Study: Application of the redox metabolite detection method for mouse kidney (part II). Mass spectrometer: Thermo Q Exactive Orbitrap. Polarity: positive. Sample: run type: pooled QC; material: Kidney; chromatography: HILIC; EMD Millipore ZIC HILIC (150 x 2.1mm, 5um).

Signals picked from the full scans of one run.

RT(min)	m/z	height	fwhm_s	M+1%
8.62	227.100	1.7e5	16	-
8.62	230.006	1.6e5	28	-
8.62	148.060	1.2e5	27	-
8.62	394.096	7.6e4	16	-
8.62	215.016	7.2e4	19	-
8.62	146.081	6.8e4	24	-
8.62	280.162	5.9e4	42	-
8.62	154.134	5.8e4	36	-
8.62	940.211	5.2e4	19	-
8.62	339.132	4.5e4	9	-
8.62	131.118	4.3e4	22	-
8.62	243.074	4.1e4	13	-
8.62	330.102	3.5e4	9	-
8.65	250.051	2.9e5	42	-
8.65	219.097	2.8e5	18	-
8.65	822.436	1.9e5	15	-
8.65	213.085	1.9e5	13	-
8.65	121.069	1.5e5	18	-
8.65	180.978	1.4e5	19	-
8.65	164.029	1.3e5	13	-
8.65	247.140	1.2e5	16	-
8.65	323.000	1.0e5	18	-
8.65	208.191	9.8e4	48	-
8.65	316.188	7.8e4	39	-
8.65	493.351	7.7e4	27	-
8.65	241.029	7.3e4	13	-
8.65	165.001	6.5e4	16	-
8.65	156.987	5.8e4	19	-
8.65	275.160	5.8e4	15	-
8.65	148.043	5.5e4	10	-
8.65	294.109	4.8e4	12	-
8.67	397.132	1.7e5	13	-
8.67	252.144	9.0e4	15	-
8.67	156.069	8.0e4	7	-
8.67	414.140	5.5e4	9	-
8.67	233.149	4.9e4	13	-
8.67	145.986	4.8e4	31	-
8.67	177.055	4.6e4	9	-
8.67	216.066	4.4e4	16	-
8.70	320.145	1.6e5	13	-
8.70	158.996	1.1e5	18	-
8.70	255.008	7.3e4	28	-
8.70	193.095	6.8e4	16	-
8.70	256.263	5.3e4	43	-
8.70	221.025	5.1e4	13	-
8.70	121.065	3.3e4	6	-
8.72	688.115	2.7e5	12	-
8.72	125.076	2.3e5	15	-
8.72	102.055	2.3e5	22	-
8.72	74.060	2.1e5	18	-
8.72	399.032	1.4e5	13	-
8.72	187.069	1.3e5	19	-
8.72	176.092	1.2e5	13	-
8.72	194.033	1.1e5	10	-
8.72	143.019	1.0e5	18	-
8.72	244.079	9.4e4	16	-
8.72	385.004	9.3e4	13	-
8.72	730.942	8.9e4	12	-
8.72	248.017	8.4e4	16	-
8.72	153.091	7.2e4	46	-
8.72	272.124	6.9e4	18	-
8.72	399.081	6.1e4	10	-
8.72	550.218	5.2e4	40	-
8.72	206.067	4.0e4	31	-
8.72	233.915	3.9e4	27	-
8.75	302.071	2.2e5	21	-
8.75	371.043	1.9e5	12	-
8.75	391.102	1.7e5	12	-
8.75	209.077	1.5e5	70	-
8.75	731.388	1.4e5	9	-
8.75	463.147	1.3e5	30	-
8.75	261.121	1.3e5	39	-
8.75	338.182	1.3e5	13	-
8.75	354.202	1.1e5	12	-
8.75	236.998	1.1e5	21	-
8.75	209.154	9.5e4	51	-
8.75	710.097	8.9e4	9	-
8.75	822.185	8.7e4	12	-
8.75	281.030	8.3e4	10	-
8.75	303.155	8.3e4	18	-
8.75	196.133	8.2e4	43	-
8.75	521.382	7.7e4	33	-
8.75	211.019	7.6e4	13	-
8.75	137.060	5.9e4	40	-
8.75	277.180	5.7e4	30	-
8.77	157.074	3.4e5	9	-
8.77	377.050	2.9e5	16	-
8.77	822.561	2.2e5	6	-
8.77	388.173	1.7e5	12	-
8.77	822.687	1.4e5	21	-
8.77	332.164	1.4e5	9	-
8.77	164.085	1.1e5	10	-
8.77	278.269	7.6e4	51	-
8.77	129.091	7.6e4	45	-
8.77	107.070	5.1e4	33	-
8.80	213.098	3.5e5	116	-
8.80	268.051	3.0e5	7	-
8.80	330.008	2.3e5	393	-
8.80	306.030	2.1e5	13	-
8.80	333.570	1.4e5	10	-
8.80	731.166	1.1e5	13	-
8.80	689.116	1.1e5	7	-
8.80	318.025	1.1e5	7	-
8.80	154.059	1.0e5	7	-
8.80	297.058	7.4e4	46	-
8.80	116.053	6.1e4	36	-
8.82	219.995	1.6e5	7	-
8.82	210.196	1.3e5	40	-
8.82	192.168	9.4e4	48	-
8.85	478.106	3.7e5	9	-
8.85	731.498	3.3e5	7	-
8.85	731.054	3.1e5	7	-
8.85	822.935	2.6e5	9	-
8.85	253.023	2.0e5	12	-
8.87	427.088	3.4e5	12	-
8.87	169.122	1.4e5	19	-
8.90	350.181	3.1e5	13	-
8.92	180.087	2.7e5	27	-
8.94	86.060	2.8e5	19	-
8.97	298.039	2.8e5	25	-
8.99	523.199	3.6e5	15	-
8.99	361.165	2.7e5	10	-
9.02	71.072	3.4e5	17	-
9.02	127.020	3.3e5	15	-
9.02	258.678	3.1e5	16	-
9.02	87.079	1.8e5	19	-
9.04	129.018	3.7e5	13	-
9.04	257.545	3.3e5	17	-
9.07	361.057	3.9e5	12	-
9.07	115.050	3.7e5	22	-
9.09	166.062	3.7e5	16	-
9.11	108.011	3.5e5	19	-
9.11	620.081	2.8e5	16	-
9.14	210.061	2.3e5	10	-
9.14	97.027	2.3e5	12	-
9.16	199.021	2.4e5	7	-
9.19	335.082	3.6e5	24	-
9.19	775.073	3.1e5	13	-
9.19	751.095	2.6e5	9	-
9.19	421.336	1.9e5	52	-
9.19	124.087	1.7e5	84	-
9.19	795.058	1.7e5	10	-
9.19	311.164	1.6e5	28	-
9.21	449.051	3.5e5	12	-
9.21	582.591	2.4e5	9	-
9.21	184.181	1.9e5	154	-
9.21	503.062	1.8e5	7	-
9.21	337.090	1.7e5	10	-
9.21	125.071	1.6e5	163	-
9.21	131.047	1.6e5	13	-
9.21	217.130	1.5e5	7	-
9.21	559.158	1.1e5	10	-
9.21	73.901	1.1e5	13	-
9.24	420.015	1.7e5	12	-
9.24	101.060	8.0e4	53	-
9.26	914.146	2.9e5	12	-
9.26	604.573	1.6e5	6	-
9.26	936.124	1.5e5	7	-
9.26	400.029	1.4e5	7	-
9.26	281.061	1.1e5	9	-
9.26	150.000	1.1e5	13	-
9.26	185.117	6.8e4	24	-
9.28	336.119	1.8e5	12	-
9.28	524.057	1.7e5	6	-
9.28	407.269	1.1e5	139	-
9.28	105.954	9.9e4	13	-
9.28	319.150	8.8e4	7	-
9.28	177.091	7.7e4	10	-
9.28	126.091	7.0e4	10	-
9.31	789.132	4.0e5	12	28
9.31	800.121	2.0e5	7	-
9.31	277.139	1.8e5	13	-
9.31	428.036	1.5e5	15	-
9.31	335.092	1.3e5	16	-
9.31	73.902	1.3e5	9	-
9.31	225.123	1.3e5	15	-
9.31	748.605	1.2e5	9	-
9.31	338.083	1.2e5	13	-
9.31	460.194	1.2e5	12	-
9.31	471.033	1.1e5	6	-
9.31	301.114	1.1e5	12	-
9.31	458.101	8.9e4	10	-
9.31	233.915	7.8e4	13	-
9.31	203.184	7.1e4	31	-
9.31	225.054	7.1e4	9	-
9.33	811.113	3.9e5	10	27
9.33	190.071	2.8e5	15	-
9.33	209.077	1.6e5	22	-
9.33	165.088	1.5e5	33	-
9.33	737.614	1.5e5	7	56
9.33	130.057	1.2e5	9	-
9.33	333.334	1.1e5	36	-
9.33	276.155	1.1e5	13	-
9.33	291.155	1.1e5	13	-
9.33	322.295	9.1e4	12	-
9.33	121.966	8.8e4	18	-
9.33	116.034	8.3e4	12	-
9.33	295.000	8.2e4	9	-
9.33	480.084	7.2e4	6	-
9.33	235.129	6.5e4	9	-
9.33	172.097	6.5e4	12	-
9.33	239.128	6.5e4	60	-
9.33	100.024	5.2e4	21	-
9.36	118.086	3.5e5	6	-
9.36	342.141	3.2e5	12	-
9.36	170.093	2.0e5	40	-
9.36	173.092	1.8e5	13	-
9.36	204.044	1.7e5	16	-
9.36	371.101	8.3e4	9	-
9.36	159.149	7.1e4	57	-
9.36	109.101	6.6e4	16	-
9.36	464.144	6.1e4	18	-
9.36	160.133	5.1e4	10	-
9.38	237.108	2.5e5	21	-
9.38	675.107	9.5e4	9	-
9.38	372.066	8.9e4	25	-
9.38	191.040	8.1e4	10	-
9.38	337.143	7.5e4	13	-
9.38	340.394	5.8e4	10	-
9.41	230.113	3.8e5	13	-
9.41	185.032	3.1e5	12	-
9.41	360.141	2.8e5	16	-
9.41	255.095	2.3e5	12	-
9.41	687.102	1.9e5	13	-
9.41	272.172	1.7e5	12	-
9.41	708.081	1.6e5	12	-
9.41	172.116	1.4e5	158	-
9.41	267.097	1.1e5	13	-
9.41	151.048	1.0e5	13	-
9.41	221.113	9.1e4	13	-
9.41	359.061	9.0e4	10	-
9.41	242.113	8.3e4	9	-
9.41	140.126	7.0e4	81	-
9.41	268.052	6.3e4	9	-
9.41	246.062	6.2e4	12	-
9.41	356.156	6.1e4	12	-
9.41	180.102	5.6e4	9	-
9.41	545.461	5.4e4	10	-
9.41	234.134	4.4e4	12	-
9.41	154.086	4.3e4	15	-
9.43	186.087	3.3e5	12	-
9.43	269.113	2.9e5	16	-
9.43	263.123	2.5e5	27	-
9.43	221.003	2.3e5	15	-
9.43	212.100	1.8e5	12	-
9.43	157.080	1.2e5	33	-
9.43	191.066	1.0e5	21	-
9.43	203.053	9.1e4	13	-
9.43	252.078	6.7e4	10	-
9.43	392.034	6.7e4	15	-
9.43	502.065	6.5e4	10	-
9.43	406.132	5.9e4	7	-
9.43	329.193	4.8e4	7	-
9.43	409.184	4.5e4	7	-
9.46	365.106	3.9e5	16	18
9.46	214.032	3.7e5	13	-
9.46	326.108	2.5e5	13	-
9.46	348.090	1.3e5	18	-
9.46	290.087	6.6e4	10	-
9.46	242.985	6.5e4	7	-
9.46	278.124	5.3e4	13	-
9.46	230.140	4.0e4	7	-
9.46	220.101	4.0e4	7	-
9.48	230.006	9.5e4	12	-
9.48	226.116	7.2e4	10	-
9.48	123.117	5.7e4	21	-
9.51	128.954	1.9e5	12	-
9.51	377.050	1.6e5	18	-
9.51	291.095	1.1e5	10	-
9.51	428.079	7.6e4	21	-
9.51	141.051	7.3e4	21	-
9.51	382.124	3.4e4	9	-
9.53	145.986	6.9e4	70	-
9.53	261.121	6.0e4	12	-
9.53	236.998	5.8e4	10	-
9.53	241.079	4.8e4	13	-
9.53	139.075	3.9e4	18	-
9.56	180.087	1.1e5	25	-
9.56	204.134	1.1e5	16	-
9.56	399.251	9.7e4	101	-
9.56	168.044	8.6e4	19	-
9.56	285.105	7.0e4	16	-
9.56	377.024	6.5e4	7	-
9.56	357.064	5.5e4	21	-
9.58	298.176	3.7e5	24	-
9.58	249.108	1.4e5	37	-
9.58	214.006	1.2e5	12	-
9.58	228.098	1.1e5	10	-
9.58	156.964	9.3e4	9	-
9.58	265.069	8.6e4	13	-
9.58	280.162	8.3e4	51	-
9.58	197.041	8.1e4	16	-
9.58	273.156	7.3e4	9	-
9.58	203.223	5.7e4	21	-
9.58	252.123	5.3e4	18	-
9.58	181.122	4.7e4	9	-
9.58	157.086	4.5e4	12	-
9.61	250.051	3.4e5	16	-
9.61	175.071	2.9e5	13	-
9.61	361.101	2.7e5	13	-
9.61	363.170	2.6e5	12	-
9.61	384.115	2.4e5	12	-
9.61	249.096	2.2e5	12	-
9.61	355.043	2.0e5	10	-
9.61	371.043	1.7e5	19	-
9.61	86.060	1.6e5	24	-
9.61	275.160	1.6e5	15	-
9.61	326.171	1.6e5	13	-
9.61	383.041	1.3e5	10	-
9.61	207.998	1.1e5	12	-
9.61	194.058	1.1e5	9	-
9.61	211.056	1.1e5	16	-
9.61	471.104	8.9e4	13	-
9.61	372.151	6.6e4	12	-
9.61	233.038	6.1e4	10	-
9.61	229.236	5.8e4	12	-
9.61	147.113	5.8e4	21	-
9.61	405.300	5.7e4	16	-
9.61	228.111	5.7e4	9	-
9.61	229.067	5.6e4	12	-
9.61	213.185	4.0e4	12	-
9.63	361.059	2.9e5	12	-
9.63	339.077	2.3e5	9	-
9.63	317.095	2.1e5	9	-
9.63	152.032	1.5e5	12	-
9.63	87.044	1.4e5	16	-
9.63	157.134	1.1e5	127	-
9.63	261.155	1.1e5	12	-
9.63	131.034	1.1e5	15	-
9.63	338.182	9.7e4	15	-
9.63	325.999	9.7e4	7	-
9.63	304.017	9.3e4	10	-
9.63	205.086	9.1e4	42	-
9.63	232.169	7.3e4	21	-
9.63	518.087	7.0e4	6	-
9.63	314.147	6.7e4	58	-
9.63	113.000	6.4e4	7	-
9.63	285.090	5.0e4	9	-
9.66	149.058	3.8e5	15	-
9.66	288.105	2.4e5	13	-
9.66	339.065	2.4e5	12	-
9.66	288.119	2.2e5	19	-
9.66	439.143	2.0e5	16	-
9.66	204.018	1.1e5	12	-
9.66	524.077	1.1e5	7	-
9.66	156.138	5.9e4	39	-
9.66	210.087	5.9e4	6	-
9.66	169.134	5.8e4	43	-
9.66	230.175	5.0e4	19	-
9.66	550.217	4.8e4	21	-
9.68	317.083	2.9e5	12	-
9.68	154.074	2.7e5	15	-
9.68	480.114	2.1e5	10	-
9.68	226.038	2.0e5	13	-
9.68	266.123	1.6e5	13	-
9.68	429.062	1.5e5	10	-
9.68	301.150	1.4e5	15	-
9.68	342.019	1.4e5	10	-
9.68	568.185	1.3e5	21	-
9.68	176.055	1.1e5	24	-
9.68	245.062	8.9e4	9	-
9.68	289.176	8.0e4	10	-
9.68	548.117	7.8e4	6	-
9.68	734.568	7.3e4	9	-
9.68	570.099	7.2e4	6	-
9.68	703.574	6.5e4	7	-
9.68	183.149	6.5e4	62	-
9.68	211.169	6.4e4	21	-
9.68	239.149	6.1e4	25	-
9.68	316.022	6.1e4	10	-
9.68	380.242	5.9e4	16	-
9.68	198.113	5.3e4	22	-
9.68	211.200	5.0e4	22	-
9.68	445.053	5.0e4	9	-
9.68	213.094	4.4e4	10	-
9.71	194.085	3.0e5	54	-
9.71	222.079	2.8e5	10	-
9.71	407.080	1.8e5	10	-
9.71	118.056	1.4e5	9	-
9.71	544.458	1.4e5	139	-
9.71	562.094	1.3e5	12	-
9.71	401.063	1.2e5	10	-
9.71	314.182	1.2e5	16	-
9.71	393.040	1.1e5	16	-
9.71	497.064	9.3e4	12	-
9.71	186.007	9.2e4	16	-
9.71	299.179	8.5e4	18	-
9.71	110.071	7.5e4	28	-
9.71	263.073	7.0e4	16	-
9.71	166.107	6.9e4	25	-
9.71	548.142	6.2e4	12	-
9.73	371.058	3.5e5	16	-
9.73	152.049	1.5e5	16	-
9.73	148.070	1.3e5	15	-
9.73	115.123	1.0e5	76	-
9.73	262.103	1.0e5	16	-
9.73	385.086	9.3e4	10	-
9.73	570.124	8.8e4	10	-
9.73	167.154	8.3e4	81	-
9.73	158.118	7.7e4	16	-
